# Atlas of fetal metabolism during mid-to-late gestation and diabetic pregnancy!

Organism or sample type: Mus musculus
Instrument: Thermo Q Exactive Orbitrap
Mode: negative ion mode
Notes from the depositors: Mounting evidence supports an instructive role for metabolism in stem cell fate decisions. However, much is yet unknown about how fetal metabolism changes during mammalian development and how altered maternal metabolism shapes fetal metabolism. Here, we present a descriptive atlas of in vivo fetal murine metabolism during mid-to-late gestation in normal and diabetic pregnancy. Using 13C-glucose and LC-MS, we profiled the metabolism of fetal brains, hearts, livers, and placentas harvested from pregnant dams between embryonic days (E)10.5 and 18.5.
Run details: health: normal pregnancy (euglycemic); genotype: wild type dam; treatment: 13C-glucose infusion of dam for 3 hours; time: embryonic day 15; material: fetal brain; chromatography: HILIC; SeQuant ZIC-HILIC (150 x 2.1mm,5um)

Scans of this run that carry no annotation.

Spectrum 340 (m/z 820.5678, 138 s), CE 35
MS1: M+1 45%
78.957, 224 / 124.999, 462 / 152.994, 88 / 163.015, 65 / 179.010, 73 / 253.216, 44 / 255.232, 915 / 281.247, 1000

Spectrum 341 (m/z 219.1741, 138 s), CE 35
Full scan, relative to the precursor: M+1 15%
128.070, 6 / 219.174, 1000

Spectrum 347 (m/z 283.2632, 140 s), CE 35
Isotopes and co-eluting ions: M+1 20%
283.124, 8 / 283.263, 1000 / 283.330, 8 / 283.388, 12

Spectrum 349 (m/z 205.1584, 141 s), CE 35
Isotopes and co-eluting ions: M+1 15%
56.994, 9 / 79.956, 21 / 80.963, 13 / 147.044, 9 / 148.999, 24 / 161.127, 8 / 164.037, 29 / 164.070, 17 / 166.053, 189 / 205.159, 1000

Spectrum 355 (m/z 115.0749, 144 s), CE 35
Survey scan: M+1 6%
68.994, 40 / 71.012, 386 / 71.049, 24 / 97.028, 17 / 98.023, 16 / 115.075, 1000

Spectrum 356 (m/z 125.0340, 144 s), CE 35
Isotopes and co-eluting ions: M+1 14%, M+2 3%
56.979, 33 / 72.962, 29 / 125.034, 1000

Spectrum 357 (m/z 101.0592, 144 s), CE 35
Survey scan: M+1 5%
56.994, 682 / 60.992, 402 / 73.028, 30 / 99.041, 37 / 101.059, 1000

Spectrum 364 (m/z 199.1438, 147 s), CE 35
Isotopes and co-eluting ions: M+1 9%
58.992, 47 / 68.994, 60 / 128.995, 241 / 181.133, 1000 / 182.137, 46

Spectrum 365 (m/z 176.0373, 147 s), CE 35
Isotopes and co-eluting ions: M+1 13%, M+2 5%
70.028, 66 / 84.044, 352 / 98.023, 1000 / 99.026, 45 / 128.034, 471 / 150.022, 156 / 176.037, 285

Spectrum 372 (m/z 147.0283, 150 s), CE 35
57.033, 435 / 69.888, 355 / 85.028, 671 / 87.007, 551 / 147.028, 1000

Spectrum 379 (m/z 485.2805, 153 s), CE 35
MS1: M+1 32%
53.919, 14 / 53.922, 46 / 485.281, 1000

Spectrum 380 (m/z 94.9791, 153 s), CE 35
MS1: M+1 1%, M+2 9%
76.968, 1000 / 94.979, 735

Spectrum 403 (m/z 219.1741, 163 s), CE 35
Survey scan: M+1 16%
219.096, 8 / 219.116, 6 / 219.138, 12 / 219.174, 1000 / 219.264, 12

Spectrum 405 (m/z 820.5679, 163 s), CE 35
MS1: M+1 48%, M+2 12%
78.957, 205 / 124.999, 476 / 152.994, 103 / 163.015, 76 / 179.010, 96 / 253.216, 41 / 255.232, 938 / 281.248, 1000

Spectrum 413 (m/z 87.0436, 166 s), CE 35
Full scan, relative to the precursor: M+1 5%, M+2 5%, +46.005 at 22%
69.062, 14 / 78.010, 17 / 87.044, 1000

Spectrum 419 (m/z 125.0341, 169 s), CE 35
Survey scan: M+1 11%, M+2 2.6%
83.990, 39 / 96.958, 81 / 125.034, 1000

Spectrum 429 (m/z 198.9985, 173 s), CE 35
58.992, 217 / 68.994, 263 / 128.995, 1000 / 146.986, 151 / 181.133, 466

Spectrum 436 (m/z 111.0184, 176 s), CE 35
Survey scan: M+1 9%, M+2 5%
71.002, 23 / 78.965, 18 / 83.012, 46 / 111.018, 1000

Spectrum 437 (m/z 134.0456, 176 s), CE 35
80.964, 1000 / 107.035, 50 / 134.046, 644

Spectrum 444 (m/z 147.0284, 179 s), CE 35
53.022, 372 / 61.987, 511 / 68.994, 373 / 85.028, 632 / 87.007, 566 / 87.076, 418 / 106.942, 426 / 112.076, 351 / 147.028, 1000

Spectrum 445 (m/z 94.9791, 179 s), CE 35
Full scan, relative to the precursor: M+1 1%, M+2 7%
76.968, 1000 / 94.979, 695

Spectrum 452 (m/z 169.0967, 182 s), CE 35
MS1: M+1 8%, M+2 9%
71.012, 68 / 96.959, 52 / 125.095, 74 / 142.123, 71 / 144.068, 31 / 150.988, 91 / 169.097, 1000

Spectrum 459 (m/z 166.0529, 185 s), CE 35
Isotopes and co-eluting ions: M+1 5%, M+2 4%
81.951, 1000 / 81.960, 135 / 82.959, 80 / 150.987, 236 / 153.004, 81

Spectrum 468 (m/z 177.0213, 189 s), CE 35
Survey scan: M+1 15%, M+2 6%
62.030, 421 / 87.007, 734 / 108.044, 437 / 146.953, 424 / 149.000, 1000

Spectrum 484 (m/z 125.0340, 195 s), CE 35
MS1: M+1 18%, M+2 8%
52.160, 110 / 53.445, 116 / 55.540, 120 / 61.429, 142 / 106.128, 127 / 111.664, 143 / 125.034, 1000

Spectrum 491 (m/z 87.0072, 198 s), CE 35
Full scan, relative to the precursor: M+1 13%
59.012, 100 / 64.766, 41 / 87.007, 1000

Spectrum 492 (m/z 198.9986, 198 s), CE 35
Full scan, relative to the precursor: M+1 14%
58.992, 203 / 68.994, 242 / 128.995, 1000 / 146.986, 145 / 181.133, 107

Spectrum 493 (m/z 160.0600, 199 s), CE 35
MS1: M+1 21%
59.012, 139 / 60.992, 560 / 70.028, 59 / 71.012, 151 / 72.044, 138 / 72.968, 176 / 87.007, 65 / 88.039, 879 / 89.023, 234 / 98.060, 68 / 116.071, 422 / 160.060, 1000

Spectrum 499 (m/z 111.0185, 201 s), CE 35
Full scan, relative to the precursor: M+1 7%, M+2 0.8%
50.013, 6 / 67.029, 6 / 83.012, 12 / 111.018, 1000

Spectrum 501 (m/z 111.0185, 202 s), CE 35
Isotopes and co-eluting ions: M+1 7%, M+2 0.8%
50.412, 59 / 56.633, 56 / 60.002, 81 / 63.225, 61 / 64.123, 67 / 68.994, 1000 / 92.811, 65

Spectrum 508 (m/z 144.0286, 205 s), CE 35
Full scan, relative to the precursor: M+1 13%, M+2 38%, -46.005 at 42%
59.012, 462 / 71.049, 482 / 87.007, 764 / 102.055, 1000

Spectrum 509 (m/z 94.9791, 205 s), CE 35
76.968, 1000 / 94.979, 616

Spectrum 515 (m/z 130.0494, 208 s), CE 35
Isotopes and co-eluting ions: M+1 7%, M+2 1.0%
88.039, 1000 / 130.049, 130

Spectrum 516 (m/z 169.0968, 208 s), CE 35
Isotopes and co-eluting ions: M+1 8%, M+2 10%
73.007, 40 / 118.923, 40 / 125.096, 90 / 126.091, 43 / 142.122, 83 / 150.987, 46 / 151.050, 51 / 169.097, 1000

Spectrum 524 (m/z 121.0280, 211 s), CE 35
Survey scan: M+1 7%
79.065, 13 / 93.033, 58 / 94.991, 25 / 108.020, 19 / 121.028, 1000

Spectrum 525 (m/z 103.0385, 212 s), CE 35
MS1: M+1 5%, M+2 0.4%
57.033, 621 / 59.012, 405 / 59.049, 34 / 60.008, 183 / 101.023, 26 / 103.038, 1000

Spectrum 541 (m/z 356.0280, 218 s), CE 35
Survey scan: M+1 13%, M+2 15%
79.956, 41 / 166.016, 1000

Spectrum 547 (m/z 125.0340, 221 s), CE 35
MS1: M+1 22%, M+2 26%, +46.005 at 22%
53.124, 378 / 66.916, 322 / 67.795, 299 / 91.244, 863 / 118.770, 308 / 125.035, 1000

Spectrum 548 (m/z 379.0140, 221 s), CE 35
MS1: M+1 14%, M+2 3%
59.012, 297 / 71.012, 183 / 89.023, 1000 / 117.018, 380 / 135.028, 59 / 166.016, 71 / 168.024, 42

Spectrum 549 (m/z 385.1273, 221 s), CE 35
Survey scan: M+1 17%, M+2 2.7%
79.956, 46 / 166.016, 1000

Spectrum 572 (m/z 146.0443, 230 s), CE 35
58.894, 237 / 59.012, 832 / 59.992, 211 / 65.971, 205 / 85.028, 520 / 87.007, 377 / 102.054, 1000 / 119.924, 267 / 143.993, 268 / 146.044, 844

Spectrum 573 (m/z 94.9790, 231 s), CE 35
76.968, 1000 / 94.979, 585

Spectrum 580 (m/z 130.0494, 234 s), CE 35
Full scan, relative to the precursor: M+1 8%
58.028, 143 / 88.039, 1000 / 130.049, 147

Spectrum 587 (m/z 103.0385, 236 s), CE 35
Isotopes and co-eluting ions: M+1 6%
57.033, 57 / 59.012, 1000 / 73.028, 101 / 103.038, 262

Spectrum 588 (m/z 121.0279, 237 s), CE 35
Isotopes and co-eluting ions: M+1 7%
52.893, 32 / 53.066, 37 / 79.956, 68 / 93.033, 109 / 94.992, 41 / 121.028, 1000

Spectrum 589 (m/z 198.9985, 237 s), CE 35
58.992, 206 / 68.994, 268 / 124.006, 46 / 124.999, 70 / 128.995, 1000 / 146.986, 122

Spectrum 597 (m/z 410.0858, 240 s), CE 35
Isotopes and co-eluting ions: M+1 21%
166.016, 1000

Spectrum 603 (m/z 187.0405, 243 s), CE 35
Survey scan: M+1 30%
71.012, 24 / 114.023, 26 / 115.019, 499 / 116.022, 34 / 187.040, 1000

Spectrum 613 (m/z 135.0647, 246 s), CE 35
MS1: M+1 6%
55.017, 84 / 69.033, 102 / 71.012, 78 / 85.028, 150 / 87.044, 1000 / 92.024, 122 / 109.941, 339 / 135.064, 72

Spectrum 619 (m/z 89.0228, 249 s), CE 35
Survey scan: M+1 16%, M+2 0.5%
71.012, 25 / 87.007, 18 / 89.023, 1000

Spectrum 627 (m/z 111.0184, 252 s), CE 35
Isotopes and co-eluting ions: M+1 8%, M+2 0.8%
55.912, 8 / 111.018, 1000

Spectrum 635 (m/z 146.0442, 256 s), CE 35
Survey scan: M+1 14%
53.985, 42 / 55.912, 39 / 58.028, 301 / 59.012, 86 / 63.899, 41 / 63.942, 41 / 71.012, 53 / 72.044, 44 / 74.023, 355 / 84.044, 190 / 85.028, 76 / 86.023, 77 / 87.007, 84 / 87.920, 44 / 94.969, 45 / 100.039, 57 / 102.054, 900 / 103.057, 67 / 128.034, 44 / 129.018, 42 / 136.016, 43 / 146.044, 1000

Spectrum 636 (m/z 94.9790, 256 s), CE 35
76.968, 1000 / 94.979, 570

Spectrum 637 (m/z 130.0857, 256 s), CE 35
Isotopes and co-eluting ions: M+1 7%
58.028, 14 / 84.080, 8 / 88.039, 38 / 130.086, 1000

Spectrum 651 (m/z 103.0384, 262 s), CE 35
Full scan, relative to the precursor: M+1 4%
57.033, 55 / 59.012, 280 / 60.008, 51 / 73.028, 1000 / 103.039, 214

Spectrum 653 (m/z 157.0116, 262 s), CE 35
59.013, 86 / 60.992, 161 / 70.028, 219 / 72.044, 43 / 74.023, 1000 / 88.039, 82 / 97.028, 75 / 98.023, 272 / 98.059, 62 / 113.059, 45 / 115.075, 112 / 116.034, 306 / 118.049, 41 / 126.943, 43 / 128.034, 70

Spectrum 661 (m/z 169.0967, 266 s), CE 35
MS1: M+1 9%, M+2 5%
71.012, 77 / 81.951, 42 / 82.028, 32 / 94.979, 100 / 125.096, 61 / 130.085, 126 / 130.094, 36 / 142.123, 33 / 169.097, 1000

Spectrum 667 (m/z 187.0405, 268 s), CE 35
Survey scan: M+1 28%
71.012, 26 / 114.023, 20 / 115.019, 444 / 116.023, 30 / 187.040, 1000

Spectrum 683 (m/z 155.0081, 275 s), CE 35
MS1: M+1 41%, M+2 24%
111.018, 1000 / 112.022, 160

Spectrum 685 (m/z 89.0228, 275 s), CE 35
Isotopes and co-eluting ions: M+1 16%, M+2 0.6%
71.012, 24 / 87.007, 25 / 89.023, 1000
